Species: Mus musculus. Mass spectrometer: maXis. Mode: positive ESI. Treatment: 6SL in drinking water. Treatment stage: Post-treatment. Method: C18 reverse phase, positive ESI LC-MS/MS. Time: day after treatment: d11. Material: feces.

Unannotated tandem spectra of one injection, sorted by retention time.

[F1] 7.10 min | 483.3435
  483.343 100
  149.095 7
  131.063 5
  481.330 4
  317.252 4
  187.149 4
  191.059 4
  466.352 4
  465.335 4
  383.407 4
  389.223 3
  342.307 3
  131.081 3
  321.314 3
  447.300 3
  215.094 3
  260.207 3
  95.049 3
  317.137 3
  232.146 3
  435.419 3
  159.111 3
  333.286 3
  467.296 3
  406.224 3
  466.150 3
  101.093 3
  247.081 3
  112.055 3
  208.013 3
  439.215 3
  147.120 3
  216.118 3
  375.126 3
  123.045 3
  124.049 3

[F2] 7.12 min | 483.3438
  483.343 100
  481.323 12
  155.010 9
  389.212 8
  191.141 8
  275.110 8
  117.054 7
  447.269 7
  280.921 7
  433.223 7
  464.311 7
  392.102 7
  99.084 6
  357.190 6
  396.816 6
  371.200 6
  193.117 6
  131.006 6
  318.143 6
  388.343 6
  481.378 6
  335.194 6
  282.011 6
  283.265 6
  448.222 6
  283.114 6
  371.704 6
  308.900 5
  316.946 5
  159.113 5
  270.105 5
  444.823 5
  259.127 5
  304.031 5
  417.765 5
  459.836 5

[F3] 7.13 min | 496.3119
  496.311 100
  429.296 11
  301.142 10
  467.303 10
  147.080 9
  375.248 8
  491.121 7
  467.808 7
  148.041 6
  385.661 6
  192.129 6
  235.111 6
  163.143 6
  249.129 6
  347.342 6
  99.043 6
  330.888 6
  468.307 6
  124.042 5
  203.097 5
  417.220 5
  250.946 5
  303.145 5
  437.188 5
  460.302 5
  131.004 5
  485.253 5
  233.083 5
  319.663 5
  431.247 5
  405.752 5
  212.243 5
  155.014 5
  339.693 5
  350.175 5
  439.310 5

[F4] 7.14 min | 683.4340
  683.434 100
  681.488 10
  679.927 8
  681.434 8
  680.483 7
  145.103 6
  193.059 6
  680.451 5
  335.191 5
  428.992 5
  379.166 4
  218.933 4
  357.169 4
  487.278 4
  397.267 4
  549.317 4
  410.692 4
  448.845 4
  208.105 4
  134.112 4
  664.465 4
  234.164 4
  420.259 4
  208.960 4
  226.112 4
  376.186 4
  497.242 4
  569.103 4
  255.148 4
  437.828 4
  487.309 4
  132.075 4
  425.319 4
  679.404 4
  166.087 4
  175.075 4

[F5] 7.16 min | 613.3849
  613.386 100
  577.875 29
  577.373 28
  578.384 10
  337.098 7
  342.200 5
  247.193 5
  335.126 5
  295.195 5
  133.089 5
  611.348 5
  280.927 4
  578.899 4
  315.143 4
  319.222 4
  137.093 4
  175.130 4
  586.029 4
  331.215 4
  386.231 4
  204.146 4
  373.167 4
  424.962 4
  583.879 4
  341.204 4
  103.069 4
  279.147 4
  371.263 4
  489.228 4
  181.083 4
  208.076 4
  355.908 4
  485.743 4
  610.365 4
  259.207 4
  291.192 4

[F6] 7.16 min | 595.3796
  595.382 100
  591.867 11
  592.371 8
  556.367 8
  556.867 7
  555.862 6
  562.338 6
  301.143 5
  549.360 5
  340.217 5
  592.877 5
  270.137 4
  368.201 4
  131.077 4
  593.373 4
  357.857 3
  449.881 3
  590.827 3
  156.081 3
  328.185 3
  229.107 3
  481.206 3
  105.069 3
  467.812 3
  133.103 3
  287.192 3
  207.137 3
  250.187 3
  336.236 3
  355.265 3
  415.970 3
  467.498 3
  147.115 3
  360.370 3
  515.325 3
  142.939 3

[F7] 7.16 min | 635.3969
  635.398 100
  599.390 26
  599.893 24
  247.203 14
  339.217 13
  615.377 11
  600.388 9
  357.241 9
  165.125 9
  633.422 9
  356.054 8
  345.233 8
  391.291 8
  600.885 8
  531.332 8
  184.073 8
  225.172 8
  574.393 8
  140.084 7
  181.070 7
  175.130 7
  470.857 7
  316.868 7
  215.143 7
  485.506 7
  523.299 7
  353.252 7
  376.132 7
  399.187 7
  190.960 7
  323.201 7
  600.088 7
  231.096 7
  597.475 7
  116.076 7
  208.131 7

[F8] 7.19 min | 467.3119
  467.312 100
  317.244 13
  339.218 5
  318.250 4
  357.230 4
  149.102 2
  321.205 2
  339.165 2
  465.303 2
  407.214 2
  327.195 2
  429.297 2
  333.184 1
  376.252 1
  127.119 1
  464.303 1
  403.176 1
  91.059 1
  151.076 1
  303.020 1
  120.074 1
  375.241 1
  119.089 1
  195.044 1
  340.223 1
  189.156 1
  239.096 1
  99.031 1
  319.186 1
  169.020 1
  147.110 1
  244.755 1
  265.125 1
  393.190 1
  113.046 1
  143.069 1

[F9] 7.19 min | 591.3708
  591.370 100
  555.362 31
  555.859 19
  293.204 16
  323.252 10
  323.294 8
  277.219 7
  556.377 7
  289.151 7
  190.109 7
  589.331 6
  347.158 6
  335.212 6
  533.343 6
  111.082 6
  293.175 6
  319.225 5
  290.188 5
  205.059 5
  589.366 5
  589.406 5
  105.073 5
  157.128 5
  208.102 5
  341.714 5
  448.756 5
  338.210 5
  554.856 5
  383.216 5
  175.124 5
  267.211 5
  95.096 5
  221.112 5
  305.245 5
  355.264 5
  366.261 5

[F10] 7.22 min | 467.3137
  467.311 100
  317.250 10
  357.233 10
  464.301 7
  149.095 6
  465.304 6
  329.168 6
  318.244 6
  101.064 5
  339.220 5
  235.157 4
  131.001 4
  175.074 4
  120.087 4
  321.215 4
  333.881 4
  381.292 4
  319.161 4
  346.216 4
  369.193 4
  290.186 4
  317.321 4
  385.166 4
  142.061 4
  167.074 4
  135.120 4
  398.833 4
  412.224 4
  93.070 4
  215.146 4
  259.110 4
  264.136 4
  403.180 4
  229.205 4
  429.297 4
  433.943 4

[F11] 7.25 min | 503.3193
  467.308 100
  503.319 82
  467.809 34
  468.310 16
  468.809 10
  469.314 8
  131.070 7
  424.066 5
  166.099 5
  137.101 5
  361.189 5
  121.103 4
  173.082 4
  201.096 4
  435.298 4
  111.076 4
  463.946 4
  357.236 4
  235.105 4
  291.178 4
  343.238 4
  467.520 4
  501.452 4
  154.073 4
  205.164 4
  345.204 4
  178.049 4
  209.095 4
  279.138 4

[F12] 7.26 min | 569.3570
  569.357 100
  533.339 7
  540.346 6
  301.140 4
  534.839 4
  477.261 3
  99.087 3
  302.152 3
  419.226 3
  533.849 3
  541.347 3
  357.184 3
  101.057 3
  180.071 3
  151.080 2
  293.350 2
  567.392 2
  168.060 2
  263.196 2
  505.293 2
  331.224 2
  361.179 2
  155.092 2
  199.122 2
  230.118 2
  325.098 2
  540.860 2
  459.218 2
  534.366 2
  117.089 2
  209.150 2
  234.938 2
  247.126 2
  418.232 2
  263.152 2
  307.174 2

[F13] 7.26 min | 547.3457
  547.344 100
  184.075 6
  511.837 6
  317.158 5
  345.241 5
  511.353 4
  125.001 4
  518.342 4
  361.227 4
  149.095 4
  519.328 4
  331.228 3
  376.226 3
  103.037 3
  319.083 3
  511.325 3
  305.159 3
  155.069 3
  161.090 3
  421.964 3
  471.280 3
  182.093 3
  87.044 3
  241.109 3
  357.229 3
  214.118 3
  357.162 3
  104.106 3
  346.273 3
  112.989 3
  135.111 3
  298.919 3
  429.186 3
  133.103 3
  433.274 3
  116.076 3

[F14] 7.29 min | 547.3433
  547.344 100
  518.846 7
  184.072 6
  512.336 6
  511.335 5
  518.343 4
  197.112 4
  317.158 4
  375.201 4
  236.072 4
  350.186 4
  345.239 3
  94.072 3
  195.005 3
  407.242 3
  117.090 3
  245.128 3
  412.321 3
  299.146 3
  301.216 3
  120.074 3
  513.386 3
  149.139 3
  332.234 3
  339.247 3
  529.313 3
  433.238 3
  137.135 3
  450.670 3
  226.112 3
  319.183 3
  167.064 3
  203.111 3
  223.023 3
  191.067 3
  326.868 3

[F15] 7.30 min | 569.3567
  569.356 100
  301.145 9
  540.354 8
  103.037 6
  362.173 6
  540.858 6
  157.111 6
  171.104 5
  535.306 5
  533.355 4
  154.098 4
  285.111 4
  171.065 4
  447.069 4
  52.927 4
  107.069 4
  301.910 4
  318.693 4
  194.104 4
  161.133 4
  177.122 4
  300.923 4
  362.221 4
  284.946 4
  504.931 4
  283.117 4
  338.174 4
  251.138 4
  296.994 4
  108.092 4
  262.913 4
  403.680 4
  434.784 4
  229.134 4
  323.194 4
  369.197 4

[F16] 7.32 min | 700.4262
  612.413 100
  612.915 63
  613.417 58
  700.429 13
  613.922 11
  698.451 10
  614.419 8
  277.212 7
  697.448 6
  397.814 6
  569.776 6
  633.904 5
  193.128 5
  89.061 5
  226.995 5
  613.166 5
  321.998 5
  685.406 5
  291.192 4
  672.416 4
  103.073 4
  189.203 4
  331.207 4
  332.089 4
  495.182 4
  66.924 4
  158.960 4
  509.219 4
  644.007 4
  698.112 4
  194.129 4
  241.095 4
  604.986 4
  347.268 4
  550.151 4
  289.123 4

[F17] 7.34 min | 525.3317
  525.331 100
  481.364 16
  482.369 15
  496.323 14
  496.832 9
  484.381 8
  483.378 7
  141.091 6
  485.323 6
  489.310 6
  159.103 5
  436.419 5
  184.069 5
  489.823 5
  173.042 5
  225.046 5
  271.148 5
  280.191 4
  166.130 4
  272.010 4
  289.176 4
  211.049 4
  400.837 4
  440.186 4
  117.085 4
  135.115 4
  507.417 4
  190.120 4
  373.247 4
  501.323 4
  123.079 4
  177.108 4
  373.307 4
  254.127 4
  505.293 4
  201.127 4

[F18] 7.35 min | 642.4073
  642.405 100
  606.393 54
  606.899 44
  345.238 14
  327.220 12
  639.405 11
  607.403 11
  346.271 10
  103.071 9
  339.222 9
  131.069 8
  343.220 8
  582.017 8
  321.249 7
  611.394 6
  145.079 6
  155.107 6
  627.130 6
  161.146 6
  318.030 6
  576.334 6
  634.234 6
  361.046 6
  402.826 6
  125.102 5
  253.107 5
  347.209 5
  478.362 5
  311.252 5
  578.369 5
  291.172 5
  371.239 5
  400.843 5
  176.997 5
  177.130 5
  510.863 5

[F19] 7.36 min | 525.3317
  525.332 100
  496.843 10
  481.368 7
  353.301 5
  497.343 5
  355.213 5
  482.364 5
  331.172 4
  445.276 4
  496.329 4
  484.383 4
  136.064 4
  223.203 4
  383.181 4
  467.963 4
  255.133 4
  375.249 4
  468.268 4
  458.099 4
  167.108 4
  289.130 4
  425.237 4
  117.092 4
  248.066 4
  281.194 4
  353.037 4
  327.023 4
  353.878 4
  369.132 4
  310.166 4
  330.158 4
  389.241 4
  452.283 4
  485.331 4
  489.831 4
  354.271 3

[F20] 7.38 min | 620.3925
  321.240 100
  620.391 53
  540.006 35
  584.884 29
  584.380 22
  322.241 18
  477.991 16
  297.243 16
  558.017 13
  455.986 11
  475.997 10
  393.969 9
  413.973 9
  585.380 7
  357.249 6
  415.969 6
  309.954 5
  274.932 5
  559.019 5
  230.040 5
  331.953 4
  269.935 4
  350.956 4
  319.220 4

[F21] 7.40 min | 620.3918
  620.392 100
  321.238 76
  540.006 62
  584.386 35
  477.988 29
  455.985 27
  558.021 24
  584.883 22
  331.953 18
  393.970 17
  322.243 17
  585.379 16
  346.276 15
  351.960 14
  541.002 14
  297.241 12
  475.996 10
  457.987 10
  415.978 9
  494.002 9
  131.068 9
  355.222 9
  95.085 8
  287.941 8
  323.255 8
  319.227 7
  357.256 7
  230.042 7
  329.964 7
  289.945 7
  391.980 7
  373.963 6
  245.942 6
  413.979 6
  559.022 6
  269.941 6

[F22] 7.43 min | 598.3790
  598.377 100
  562.367 26
  562.869 12
  322.241 11
  281.250 7
  563.855 7
  208.069 6
  321.237 6
  300.251 5
  327.236 5
  569.372 5
  245.129 4
  328.224 4
  96.086 4
  323.384 4
  463.274 4
  329.172 4
  557.144 4
  596.386 4
  117.053 4
  347.204 4
  131.065 4
  115.073 4
  338.207 4
  287.102 4
  511.272 4
  227.148 4
  381.984 4
  162.062 4
  392.263 4
  153.130 4
  156.089 4
  303.143 4
  311.245 4
  448.828 4
  566.488 4

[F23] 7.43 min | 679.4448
  679.442 100
  677.454 9
  675.908 6
  109.104 5
  221.109 4
  457.257 4
  584.086 3
  232.995 3
  639.381 3
  223.120 3
  610.358 3
  367.721 3
  205.079 3
  374.149 3
  432.810 3
  280.229 3
  163.120 3
  351.254 3
  606.420 3
  599.270 3
  99.078 3
  133.085 3
  235.099 3
  248.129 3
  317.075 3
  251.737 3
  313.189 3
  87.041 3
  288.275 3
  561.361 3
  629.347 3
  294.857 3
  392.854 3
  472.161 3
  673.066 3
  103.074 3

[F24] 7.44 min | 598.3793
  598.378 100
  562.366 13
  562.873 8
  311.259 5
  301.147 4
  309.235 4
  569.370 4
  377.197 3
  303.245 3
  570.892 3
  265.149 3
  131.069 3
  413.667 3
  171.116 3
  355.256 3
  405.235 3
  245.104 3
  379.935 3
  383.028 3
  209.110 3
  244.749 3
  271.148 3
  331.217 3
  165.017 3
  309.155 3
  569.473 2
  230.121 2
  450.261 2
  162.142 2
  183.906 2
  303.150 2
  317.172 2
  333.983 2
  342.870 2
  108.085 2
  360.367 2

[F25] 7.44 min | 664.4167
  664.416 100
  662.399 43
  635.414 9
  635.910 7
  628.889 7
  661.464 6
  643.398 5
  169.036 5
  628.399 5
  225.079 4
  580.647 4
  133.087 4
  291.191 4
  359.239 4
  281.177 4
  360.868 4
  407.676 4
  449.178 4
  662.465 4
  135.085 4
  625.448 4
  626.732 4
  281.200 4
  339.217 4
  206.051 4
  161.136 4
  373.215 4
  484.513 4
  550.322 4
  109.101 4
  173.047 4
  462.804 4
  487.309 4
  645.448 4
  490.038 4
  657.815 4

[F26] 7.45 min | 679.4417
  679.442 100
  677.449 12
  639.430 5
  519.775 5
  447.809 5
  619.438 5
  277.208 5
  136.083 4
  566.133 4
  161.096 4
  270.207 4
  332.195 4
  636.404 4
  655.767 4
  291.230 4
  644.388 4
  180.105 4
  301.910 4
  365.225 4
  383.217 4
  115.072 4
  117.090 4
  217.043 4
  349.187 4
  380.207 4
  215.149 4
  233.184 4
  301.142 4
  459.236 4
  568.377 4
  639.477 4
  656.796 4
  135.120 4
  481.237 4
  535.414 4
  608.169 4

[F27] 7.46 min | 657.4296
  657.428 100
  133.087 12
  346.269 7
  654.397 6
  108.088 6
  542.799 6
  343.219 6
  117.092 6
  134.059 6
  451.405 5
  131.069 5
  213.075 5
  655.915 5
  311.263 5
  175.093 5
  655.375 5
  637.885 5
  653.900 5
  355.196 5
  432.764 5
  484.255 5
  524.231 5
  307.263 5
  367.275 5
  506.737 5
  613.412 5
  307.173 5
  457.321 5
  591.306 5
  315.066 4
  211.066 4
  180.103 4
  325.884 4
  654.915 4
  147.075 4
  572.294 4

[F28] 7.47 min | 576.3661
  576.364 100
  540.356 11
  540.858 7
  547.860 5
  574.336 4
  547.366 4
  117.095 4
  331.211 4
  277.215 3
  155.113 3
  175.133 3
  259.114 3
  115.059 3
  541.360 3
  560.233 3
  121.068 3
  305.110 3
  336.003 2
  492.311 2
  301.138 2
  368.446 2
  487.331 2
  109.099 2
  322.265 2
  445.302 2
  541.286 2
  414.970 2
  99.080 2
  471.345 2
  561.861 2
  133.101 2
  157.121 2
  159.146 2
  317.151 2
  519.322 2
  553.747 2

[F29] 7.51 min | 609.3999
  579.331 100
  301.141 99
  333.244 82
  103.041 74
  463.252 73
  297.241 65
  606.370 63
  606.865 61
  347.162 54
  577.757 52
  577.389 52
  607.489 51
  191.097 50
  289.143 46
  263.087 46
  191.144 45
  271.113 45
  331.187 44
  498.803 44
  499.323 43
  607.359 43
  273.155 41
  458.818 41
  318.214 40
  337.234 40
  405.796 40
  291.104 39
  331.229 39
  390.360 39
  222.913 38
  244.895 38
  539.285 38
  191.056 37
  231.086 37
  408.853 37
  234.204 37

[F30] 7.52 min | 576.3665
  576.366 100
  547.354 5
  433.239 3
  317.159 3
  540.356 3
  547.861 3
  117.089 3
  548.359 2
  518.005 2
  232.118 2
  245.119 2
  475.801 2
  375.202 2
  103.039 2
  376.201 2
  389.241 2
  403.237 2
  149.069 2
  143.089 2
  331.199 2
  234.901 2
  571.315 2
  165.084 2
  166.135 2
  147.116 2
  400.264 2
  299.150 1
  394.821 1
  452.263 1
  213.122 1
  527.769 1
  306.664 1
  401.713 1
  435.249 1

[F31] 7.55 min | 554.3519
  554.354 100
  518.346 10
  525.852 7
  158.970 7
  389.204 6
  525.352 5
  117.060 4
  289.126 4
  526.856 4
  161.080 4
  87.043 4
  124.085 4
  301.149 4
  176.102 4
  277.157 4
  503.864 4
  498.679 4
  516.124 4
  150.131 4
  207.002 4
  99.082 4
  111.080 4
  212.067 4
  215.106 4
  263.087 4
  108.084 3
  488.714 3
  551.011 3
  81.077 3
  109.105 3
  163.110 3
  222.062 3
  325.672 3
  423.264 3
  211.121 3
  467.770 3

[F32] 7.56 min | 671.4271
  671.422 100
  635.919 34
  635.413 33
  103.074 16
  636.413 13
  668.415 12
  131.071 12
  255.739 8
  635.865 8
  137.061 7
  636.369 7
  390.474 6
  668.456 6
  270.968 6
  642.875 6
  193.108 6
  394.862 6
  415.200 6
  470.068 6
  117.093 6
  132.071 6
  385.177 6
  661.450 6
  343.223 6
  480.992 6
  620.403 6
  645.297 6
  153.088 5
  195.122 5
  619.393 5
  89.058 5
  152.054 5
  376.047 5
  517.267 5
  509.242 5
  638.648 5

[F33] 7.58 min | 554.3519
  554.352 100
  525.353 7
  524.763 5
  526.350 4
  552.356 4
  331.174 4
  495.340 4
  551.349 4
  309.237 4
  525.851 3
  252.905 3
  99.096 3
  301.138 3
  101.057 3
  332.379 3
  506.306 3
  514.653 3
  545.363 3
  504.359 3
  551.686 3
  355.110 3
  168.057 3
  177.172 3
  342.209 3
  421.201 3
  107.090 3
  273.120 3
  99.080 3
  389.223 3
  101.073 3
  130.088 3
  157.118 3
  176.073 3
  283.907 3
  540.111 3

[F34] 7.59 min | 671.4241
  671.426 100
  635.921 45
  635.417 31
  668.404 24
  669.414 14
  636.416 13
  131.070 11
  636.930 8
  331.224 7
  333.241 6
  642.438 6
  121.067 5
  527.796 5
  176.070 5
  445.045 5
  103.075 5
  574.788 5
  181.099 5
  373.012 5
  106.068 5
  135.108 5
  518.797 5
  103.037 4
  136.081 4
  161.055 4
  251.194 4
  344.166 4
  141.025 4
  294.168 4
  327.188 4
  395.229 4
  451.776 4
  643.923 4
  151.158 4
  336.130 4
  382.843 4

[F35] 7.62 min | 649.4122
  649.414 100
  613.904 15
  613.399 14
  614.404 12
  117.091 9
  240.923 9
  647.410 8
  87.047 6
  135.122 6
  647.330 5
  352.948 5
  194.129 5
  526.833 5
  336.188 4
  326.225 4
  332.169 4
  99.049 4
  514.973 4
  103.041 4
  223.118 4
  320.189 4
  607.125 4
  149.141 4
  279.233 4
  365.121 4
  495.191 4
  629.426 4
  432.305 4
  561.375 4
  338.265 4
  481.310 4
  545.985 4
  185.211 4
  583.351 4
  585.379 4
  609.861 4

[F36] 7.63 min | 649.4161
  649.417 100
  613.397 16
  620.412 10
  613.902 10
  647.438 8
  115.072 8
  347.159 7
  348.287 6
  109.028 6
  592.384 6
  646.395 6
  272.134 5
  620.917 5
  531.300 5
  313.195 5
  591.392 5
  545.400 5
  223.115 5
  380.176 5
  393.196 5
  339.201 5
  452.846 5
  310.895 5
  399.855 5
  169.092 4
  168.106 4
  345.285 4
  117.089 4
  269.080 4
  347.112 4
  469.310 4
  592.906 4
  301.907 4
  385.660 4
  454.820 4
  518.810 4

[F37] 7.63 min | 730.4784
  730.478 100
  641.439 9
  727.468 8
  641.938 7
  727.405 6
  133.092 6
  87.047 5
  726.383 5
  642.462 5
  148.121 5
  211.107 4
  173.084 4
  233.184 4
  249.188 4
  321.071 4
  144.082 4
  467.829 4
  708.334 4
  291.209 4
  118.113 4
  117.090 4
  283.164 4
  638.045 4
  726.944 4
  151.068 4
  293.191 4
  387.275 4
  220.085 4
  273.170 4
  157.104 4
  242.989 4
  677.343 4
  727.936 4
  182.133 4
  186.128 4
  251.175 4

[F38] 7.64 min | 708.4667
  708.464 100
  704.952 5
  650.686 3
  705.439 3
  706.468 2
  142.942 2
  507.297 2
  346.128 2
  108.088 2
  303.079 2
  149.137 2
  661.476 2
  297.220 2
  706.889 2
  69.035 2
  697.436 2
  316.868 2
  650.762 2
  682.433 2
  87.041 2
  148.981 2
  375.255 2
  187.130 2
  221.130 2
  663.410 2
  185.115 2
  324.869 2
  545.809 2
  602.276 2
  581.763 2
  163.115 2
  311.273 2
  326.308 2
  349.178 2
  357.188 2
  399.233 2

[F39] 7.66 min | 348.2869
  348.284 100
  189.129 13
  189.175 13
  151.092 13
  309.302 12
  312.010 12
  346.050 12
  155.070 11
  202.044 11
  293.105 11
  137.098 11
  278.152 11
  147.087 10
  305.253 10
  192.179 10
  179.146 10
  275.123 10
  317.186 10
  162.106 9
  255.072 9
  280.158 9
  134.110 9
  232.937 9
  229.078 9
  274.184 9
  154.069 9
  201.079 9
  291.277 9
  304.919 9
  186.055 8
  216.119 8
  298.249 8
  139.072 8
  236.051 8
  303.189 8
  137.059 8

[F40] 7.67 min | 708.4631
  708.461 100
  115.074 9
  317.183 6
  704.930 5
  705.431 5
  424.913 5
  554.922 5
  102.065 5
  421.209 5
  482.978 5
  383.217 5
  483.760 5
  108.090 5
  390.847 4
  141.098 4
  558.759 4
  101.097 4
  156.091 4
  199.057 4
  706.401 4
  279.232 4
  403.812 4
  490.812 4
  603.501 4
  486.037 4
  279.164 4
  389.270 4
  409.070 4
  244.146 3
  460.275 3
  335.198 3
  512.414 3
